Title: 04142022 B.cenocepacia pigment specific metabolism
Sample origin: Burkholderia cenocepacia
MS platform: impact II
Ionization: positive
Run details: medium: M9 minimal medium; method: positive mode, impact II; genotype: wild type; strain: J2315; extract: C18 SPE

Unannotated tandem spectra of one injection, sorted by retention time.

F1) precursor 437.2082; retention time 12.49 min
149.0234[12]  186.0079[10]  195.0127[29]  204.0185[21]  204.9803[14]
222.9912[16]  235.0647[13]  241.0025[12]  251.0749[11]  253.0744[13]
261.0433[24]  271.0858[11]  279.0544[26]  279.1062[24]  297.0663[37]
298.1320[21]  307.1385[76]  437.2077[100]

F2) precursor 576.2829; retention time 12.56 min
149.0231[19]  150.0257[2]  195.0130[2]  205.0863[6]  223.0439[2]
251.0758[3]  260.0816[1]  279.1064[2]  279.1591[13]  280.1628[3]
301.1408[100]  302.1446[15]  307.1375[3]  319.1522[1]  437.2083[14]
437.7095[7]  438.2110[2]  539.1921[1]

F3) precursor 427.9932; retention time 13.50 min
123.0260[2]  171.0293[3]  199.0249[31]  200.0282[3]  201.0196[1]
211.9958[16]  213.0022[6]  214.0112[4]  217.9892[1]  227.0193[21]
228.0214[2]  230.9604[2]  230.9970[3]  245.9844[14]  246.9865[2]
261.0071[100]  262.0104[12]  263.0043[9]

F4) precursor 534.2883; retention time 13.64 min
89.0596[5]  105.0697[100]  106.0723[7]  534.2875[28]

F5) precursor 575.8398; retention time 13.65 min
89.0590[5]  105.0697[100]  106.0730[9]  301.1419[14]  575.8371[25]

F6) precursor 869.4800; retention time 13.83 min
105.0692[2]  866.5334[3]  869.4800[100]

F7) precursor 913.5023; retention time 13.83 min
105.0693[3]  910.5555[3]  913.5051[100]

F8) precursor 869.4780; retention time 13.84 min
105.0699[2]  866.5333[3]  869.4802[100]

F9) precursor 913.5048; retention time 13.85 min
105.0709[2]  910.5550[4]  913.5058[100]

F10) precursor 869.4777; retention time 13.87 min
105.0690[3]  866.5329[2]  869.4796[100]

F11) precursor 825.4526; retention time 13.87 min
105.0692[3]  199.0942[2]  822.5005[2]  825.4532[100]

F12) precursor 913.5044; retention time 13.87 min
89.0593[1]  105.0692[3]  913.5058[100]

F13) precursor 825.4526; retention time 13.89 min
105.0692[3]  199.0943[2]  822.5032[2]  825.4510[100]

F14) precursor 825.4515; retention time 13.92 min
105.0689[2]  199.0946[2]  287.1476[2]  375.1956[2]  825.4527[100]

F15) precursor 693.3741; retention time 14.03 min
112.0488[4]  127.0356[10]  142.0596[6]  155.0672[11]  156.0752[4]
171.0625[7]  243.1201[8]  693.3751[100]

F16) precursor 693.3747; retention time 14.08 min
112.0493[4]  127.0357[7]  142.0600[6]  155.0677[10]  156.0744[4]
171.0621[10]  200.1009[5]  243.1195[7]  259.1142[3]  693.3738[100]

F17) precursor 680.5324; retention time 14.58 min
231.1431[10]  240.1484[2]  313.2742[1]  350.2583[51]  350.7602[21]
351.2606[5]  351.7621[1]  353.2663[100]  354.2699[19]  359.2638[2]
387.2429[2]  515.3954[24]  515.8971[16]  516.3984[5]  516.9005[1]

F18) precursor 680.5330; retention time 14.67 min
231.1429[9]  240.1486[1]  350.2580[49]  350.7599[20]  351.2613[5]
351.7620[1]  352.2576[1]  353.2661[100]  354.2698[19]  355.2725[1]
359.2634[2]  387.2428[2]  515.3958[26]  515.8976[15]  516.3996[5]
516.9011[1]

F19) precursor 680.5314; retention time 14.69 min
231.1430[10]  240.1481[2]  350.2580[54]  350.7601[21]  351.2616[6]
353.2660[100]  354.2698[20]  359.2648[2]  387.2417[2]  515.3955[27]
515.8979[17]  516.3996[6]  516.9010[2]

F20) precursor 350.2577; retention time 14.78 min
85.1012[12]  95.0849[18]  112.0278[13]  131.0019[35]  149.0116[16]
231.1434[15]  239.2367[26]  313.2726[30]  314.2759[11]  331.2177[23]
335.2957[16]  350.2578[100]

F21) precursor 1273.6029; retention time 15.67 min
525.1805[2]  581.2422[41]  582.2461[11]  583.2495[2]  637.3044[100]
638.3079[32]  639.3106[7]  1273.6017[58]

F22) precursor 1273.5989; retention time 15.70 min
581.2421[14]  582.2463[4]  637.3055[100]  638.3090[33]  639.3123[6]
1273.6022[55]

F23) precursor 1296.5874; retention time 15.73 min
637.3044[12]  638.3074[6]  659.2863[100]  659.7899[3]  660.2908[36]
661.2961[7]  974.9522[7]  975.4588[7]  977.4365[23]  977.9374[26]
978.4396[14]  978.9412[6]  1292.5800[4]  1293.0876[8]  1293.5985[8]
1294.1011[11]  1294.5959[6]  1296.5880[50]

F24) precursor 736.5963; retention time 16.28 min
245.1582[2]  378.2890[28]  378.7912[10]  379.2916[3]  381.2970[100]
382.3008[17]  383.3041[1]  387.2967[1]  557.4425[13]  557.9427[10]
558.4448[3]

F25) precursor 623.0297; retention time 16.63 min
289.9456[20]  331.9529[22]  393.9716[33]  413.9765[30]  415.9743[20]
455.9874[33]  475.9971[20]  477.9891[45]  540.0073[73]  558.0160[23]
623.0302[100]

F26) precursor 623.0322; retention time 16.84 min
331.9532[26]  351.9596[20]  393.9707[43]  413.9773[26]  455.9873[17]
475.9923[25]  477.9889[31]  540.0037[70]  558.0152[25]  623.0311[100]

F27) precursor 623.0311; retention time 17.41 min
125.9909[14]  287.9469[13]  289.9424[19]  331.9536[24]  393.9718[37]
413.9783[29]  415.9718[24]  455.9873[23]  475.9945[35]  477.9908[45]
540.0067[85]  558.0172[23]  623.0324[100]

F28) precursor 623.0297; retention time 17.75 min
312.3262[17]  331.9535[18]  351.9591[20]  393.9719[41]  413.9772[30]
415.9740[24]  455.9860[24]  475.9939[28]  477.9902[44]  540.0057[78]
558.0165[31]  623.0324[100]

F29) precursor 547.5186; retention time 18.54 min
95.0860[4]  210.1854[100]  211.1892[12]  227.2116[18]  547.5184[26]

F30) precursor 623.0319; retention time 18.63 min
331.9559[17]  393.9709[39]  413.9767[23]  415.9750[17]  455.9893[20]
475.9951[20]  477.9905[40]  540.0081[75]  558.0179[29]  623.0319[100]

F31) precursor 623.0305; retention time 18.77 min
289.9424[18]  331.9542[22]  351.9587[19]  393.9707[41]  413.9767[25]
415.9724[23]  455.9881[23]  475.9942[32]  477.9899[38]  540.0071[81]
558.0184[24]  623.0312[100]

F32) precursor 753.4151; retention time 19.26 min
101.0704[4]  119.0849[5]  753.4192[100]

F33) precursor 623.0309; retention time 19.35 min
125.9913[14]  269.9368[12]  289.9451[16]  291.9392[14]  331.9540[22]
351.9622[22]  353.9545[14]  393.9689[45]  413.9783[19]  415.9722[22]
455.9879[27]  457.9820[11]  475.9936[32]  477.9883[39]  540.0070[76]
558.0155[36]  623.0321[100]

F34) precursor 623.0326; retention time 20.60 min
331.9553[27]  351.9597[34]  393.9703[42]  413.9778[28]  415.9737[25]
455.9905[37]  475.9928[30]  477.9907[38]  540.0065[82]  558.0140[34]
623.0307[100]

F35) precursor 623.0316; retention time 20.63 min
331.9565[29]  393.9704[38]  455.9859[28]  475.9931[30]  477.9880[35]
540.0060[72]  623.0310[100]

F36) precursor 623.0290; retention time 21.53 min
393.9700[33]  413.9787[26]  455.9866[21]  477.9883[31]  540.0051[71]
623.0300[100]

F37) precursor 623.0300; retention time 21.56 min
331.9549[34]  393.9728[30]  455.9894[25]  477.9878[41]  540.0065[70]
558.0146[23]  623.0333[100]

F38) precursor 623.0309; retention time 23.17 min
125.9911[12]  287.9471[9]  289.9435[15]  291.9373[11]  331.9537[21]
351.9617[19]  353.9587[9]  393.9699[32]  413.9767[24]  415.9725[21]
455.9879[28]  457.9808[10]  475.9943[31]  477.9897[31]  540.0061[72]
541.0078[10]  558.0173[29]  623.0303[100]

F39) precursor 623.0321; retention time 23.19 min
125.9913[11]  269.9373[10]  289.9430[15]  290.9280[13]  291.9389[11]
311.9476[11]  331.9538[30]  351.9616[18]  353.9590[10]  393.9696[47]
413.9776[31]  415.9730[21]  455.9877[28]  475.9937[27]  477.9900[40]
540.0060[77]  558.0169[33]  623.0303[100]

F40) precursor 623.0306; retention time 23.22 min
125.9907[11]  269.9367[9]  289.9431[12]  290.9275[9]  291.9391[10]
331.9537[23]  351.9605[13]  353.9563[9]  393.9705[31]  413.9759[17]
415.9757[16]  455.9866[24]  475.9948[28]  477.9903[39]  540.0056[70]
541.0125[8]  558.0181[25]  623.0318[100]

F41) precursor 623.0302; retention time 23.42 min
125.9911[13]  269.9355[14]  289.9428[17]  331.9524[24]  351.9588[17]
353.9547[9]  373.9639[9]  393.9719[38]  395.9680[9]  413.9768[26]
415.9723[23]  455.9874[22]  457.9837[12]  475.9931[29]  477.9895[44]
540.0065[74]  558.0166[26]  623.0316[100]

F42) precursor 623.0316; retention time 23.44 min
125.9913[13]  269.9369[12]  289.9425[12]  290.9257[12]  291.9405[9]
329.9582[10]  331.9541[24]  351.9620[16]  393.9706[40]  413.9762[27]
415.9742[16]  455.9871[24]  475.9956[28]  477.9897[42]  540.0053[82]
541.0133[10]  558.0157[26]  623.0311[100]

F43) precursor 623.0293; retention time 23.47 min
125.9911[9]  269.9380[12]  287.9463[10]  289.9435[18]  329.9600[11]
331.9534[20]  333.9474[10]  351.9617[19]  353.9554[10]  393.9721[32]
413.9773[20]  415.9741[20]  455.9865[23]  475.9929[29]  477.9897[34]
540.0064[65]  558.0176[23]  623.0316[100]

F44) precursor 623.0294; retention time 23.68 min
269.9358[12]  287.9487[13]  289.9433[12]  329.9582[12]  331.9540[29]
333.9509[12]  351.9612[20]  353.9566[13]  393.9711[52]  413.9769[30]
415.9732[20]  455.9879[30]  475.9930[32]  477.9910[44]  540.0058[77]
541.0097[12]  558.0185[27]  623.0314[100]

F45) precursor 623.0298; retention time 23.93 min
125.9909[12]  287.9457[9]  289.9422[15]  329.9572[10]  331.9532[28]
333.9513[10]  351.9590[17]  353.9559[8]  393.9708[40]  413.9765[20]
415.9726[16]  455.9881[25]  475.9941[34]  477.9891[38]  540.0069[75]
541.0093[11]  558.0185[24]  623.0323[100]

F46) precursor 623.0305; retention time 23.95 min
269.9371[11]  289.9431[23]  291.9413[11]  329.9556[11]  331.9539[33]
333.9489[12]  351.9598[20]  393.9711[43]  413.9760[27]  415.9740[21]
455.9875[29]  457.9832[12]  475.9943[30]  477.9914[44]  540.0071[79]
541.0056[11]  558.0179[36]  623.0312[100]

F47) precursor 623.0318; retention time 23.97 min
125.9914[11]  269.9357[15]  289.9435[22]  291.9393[15]  329.9582[10]
331.9550[24]  351.9607[20]  353.9579[11]  393.9703[46]  413.9767[30]
415.9733[29]  455.9884[29]  475.9947[33]  477.9902[48]  540.0069[81]
541.0084[12]  558.0167[30]  623.0332[100]

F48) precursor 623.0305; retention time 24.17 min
289.9431[24]  331.9537[30]  393.9740[47]  413.9767[39]  455.9893[19]
475.9942[23]  477.9903[50]  540.0069[89]  558.0187[31]  623.0341[100]

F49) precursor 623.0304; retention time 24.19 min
269.9373[15]  289.9428[20]  291.9385[15]  331.9532[20]  351.9604[14]
393.9723[38]  413.9787[20]  415.9730[22]  455.9873[29]  475.9937[30]
477.9895[41]  540.0076[69]  558.0161[29]  623.0304[100]

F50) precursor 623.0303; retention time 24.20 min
125.9905[16]  289.9437[23]  331.9531[23]  351.9584[23]  393.9708[49]
413.9759[26]  415.9721[19]  455.9898[29]  475.9944[44]  477.9894[46]
540.0048[81]  558.0179[36]  623.0325[100]

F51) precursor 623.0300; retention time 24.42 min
289.9424[23]  331.9526[20]  351.9594[17]  393.9730[37]  413.9767[19]
415.9743[19]  455.9870[29]  475.9972[32]  477.9887[36]  540.0060[79]
558.0156[28]  623.0298[100]
